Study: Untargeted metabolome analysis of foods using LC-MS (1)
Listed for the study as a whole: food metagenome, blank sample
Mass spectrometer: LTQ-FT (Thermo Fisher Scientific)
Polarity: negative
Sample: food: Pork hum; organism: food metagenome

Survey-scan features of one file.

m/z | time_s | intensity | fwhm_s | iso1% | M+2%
1229.533 | 1745 | 1.3e4 | 17 | 60 | 20
907.370 | 1759 | 1.4e4 | 11 | 45 | 13
676.279 | 1773 | 2.2e4 | 14 | 29 | -
259.130 | 1782 | 1.3e4 | 17 | - | -
356.183 | 1787 | 1.2e4 | 21 | 21 | -
245.114 | 1789 | 1.2e4 | 13 | 11 | -
259.130 | 1795 | 3.3e4 | 21 | 11 | -
577.299 | 1800 | 1.3e4 | 13 | 36 | -
615.299 | 1826 | 1.3e4 | 71 | 24 | -
629.284 | 1832 | 1.9e4 | 13 | 66 | -
1156.660 | 1842 | 1.2e4 | 13 | 58 | 16
778.373 | 1845 | 1.3e4 | 86 | 36 | -
585.289 | 1855 | 2.3e4 | 13 | 23 | -
800.398 | 1868 | 1.3e4 | 13 | - | -
227.140 | 1873 | 1.3e4 | 10 | - | -
504.247 | 1879 | 1.5e4 | 18 | 31 | -
251.104 | 1881 | 2.0e4 | 13 | - | -
251.104 | 1888 | 3.3e4 | 15 | 13 | -
227.140 | 1888 | 1.7e4 | 23 | 18 | -
601.284 | 1891 | 3.6e4 | 12 | 20 | -
969.471 | 1891 | 1.7e4 | 15 | 41 | -
1027.002 | 1896 | 2.5e4 | 13 | 112 | -
343.130 | 1899 | 2.9e4 | 15 | 18 | -
1340.745 | 1899 | 1.4e4 | 10 | 66 | -
784.149 | 1901 | 4.3e4 | 47 | 26 | 6
924.973 | 1922 | 2.1e4 | 15 | 90 | -
927.455 | 1922 | 1.6e4 | 39 | - | -
731.358 | 1925 | 1.2e4 | 13 | 60 | -
922.428 | 1928 | 2.6e4 | 13 | 34 | 10
687.849 | 1938 | 1.6e4 | 27 | 76 | -
795.897 | 1938 | 1.4e4 | 15 | 75 | -
835.911 | 1943 | 1.2e4 | 36 | 97 | -
867.950 | 1947 | 2.4e4 | 14 | 102 | -
756.400 | 1947 | 1.8e4 | 12 | 25 | -
642.358 | 1947 | 1.4e4 | 12 | 29 | -
1028.502 | 1950 | 3.8e4 | 35 | 53 | 16
848.393 | 1950 | 2.2e4 | 12 | 82 | -
373.173 | 1955 | 2.0e4 | 21 | 16 | -
581.221 | 1957 | 1.4e4 | 16 | 34 | -
1172.140 | 1959 | 5.6e4 | 16 | 119 | -
1194.554 | 1959 | 1.9e4 | 16 | 67 | 22
772.383 | 1959 | 1.4e4 | 35 | - | -
265.120 | 1959 | 1.2e4 | 18 | 17 | -
687.849 | 1961 | 6.8e4 | 11 | 73 | -
1376.710 | 1961 | 3.0e4 | 11 | 58 | 31
771.882 | 1966 | 1.2e4 | 44 | - | -
881.953 | 1968 | 1.3e4 | 11 | 83 | -
927.455 | 1970 | 7.3e4 | 12 | 65 | 24
602.279 | 1973 | 1.3e4 | 19 | 24 | -
928.958 | 1975 | 2.1e4 | 14 | 85 | -
1005.501 | 1975 | 1.9e4 | 68 | 46 | 13
484.278 | 1975 | 1.6e4 | 14 | - | -
644.790 | 1975 | 1.6e4 | 21 | 65 | -
1290.589 | 1975 | 1.2e4 | 19 | 54 | 22
620.237 | 1978 | 3.3e4 | 22 | 62 | -
755.369 | 1980 | 2.0e4 | 14 | 31 | -
734.863 | 1980 | 1.4e4 | 42 | - | -
497.273 | 1984 | 2.6e4 | 16 | 24 | -
542.258 | 1984 | 1.7e4 | 14 | - | -
1342.679 | 1987 | 4.2e4 | 14 | 61 | 29
1351.750 | 1987 | 1.4e4 | 7 | - | -
644.303 | 1987 | 1.3e4 | 12 | 43 | -
229.155 | 1990 | 3.3e4 | 14 | 21 | -
373.173 | 1992 | 3.8e4 | 16 | 13 | -
928.456 | 1992 | 3.0e4 | 14 | 105 | -
229.156 | 1994 | 4.9e4 | 21 | 15 | -
1421.814 | 1994 | 3.4e4 | 14 | 141 | -
1324.721 | 1996 | 6.5e4 | 11 | 129 | -
459.319 | 1996 | 2.0e4 | 14 | 25 | -
959.504 | 1996 | 1.5e4 | 14 | 38 | -
899.945 | 1998 | 2.5e4 | 11 | 82 | -
684.320 | 1998 | 2.2e4 | 16 | - | -
293.114 | 1998 | 2.0e4 | 19 | - | -
284.162 | 2001 | 1.7e4 | 21 | - | -
899.411 | 2003 | 6.3e4 | 16 | 40 | 12
627.299 | 2003 | 4.4e4 | 16 | 34 | -
1112.439 | 2003 | 1.3e4 | 9 | 51 | -
599.304 | 2005 | 3.0e4 | 17 | 29 | -
620.257 | 2005 | 1.5e4 | 21 | 30 | -
644.790 | 2008 | 2.9e4 | 10 | 69 | -
602.279 | 2008 | 2.1e4 | 12 | 30 | -
1290.590 | 2008 | 2.0e4 | 14 | 57 | -
592.262 | 2008 | 1.7e4 | 19 | - | -
870.505 | 2013 | 4.0e4 | 12 | 37 | -
785.368 | 2013 | 3.9e4 | 17 | 37 | 9
1325.187 | 2013 | 1.8e4 | 10 | 159 | -
646.263 | 2013 | 1.7e4 | 26 | - | -
1241.483 | 2013 | 1.2e4 | 12 | 58 | -
620.237 | 2015 | 5.2e4 | 12 | 62 | -
542.283 | 2015 | 2.7e4 | 17 | 25 | -
833.948 | 2015 | 2.2e4 | 12 | 83 | -
484.205 | 2015 | 2.0e4 | 19 | 26 | -
514.263 | 2017 | 1.3e4 | 14 | - | -
956.433 | 2020 | 3.4e4 | 17 | 44 | -
550.240 | 2020 | 2.0e4 | 17 | 21 | 28
1270.120 | 2020 | 1.4e4 | 14 | 118 | -
684.320 | 2025 | 3.5e4 | 14 | 25 | -
1004.528 | 2025 | 2.0e4 | 12 | 42 | -
735.356 | 2025 | 1.6e4 | 12 | - | -
1045.562 | 2027 | 2.7e4 | 14 | 114 | -
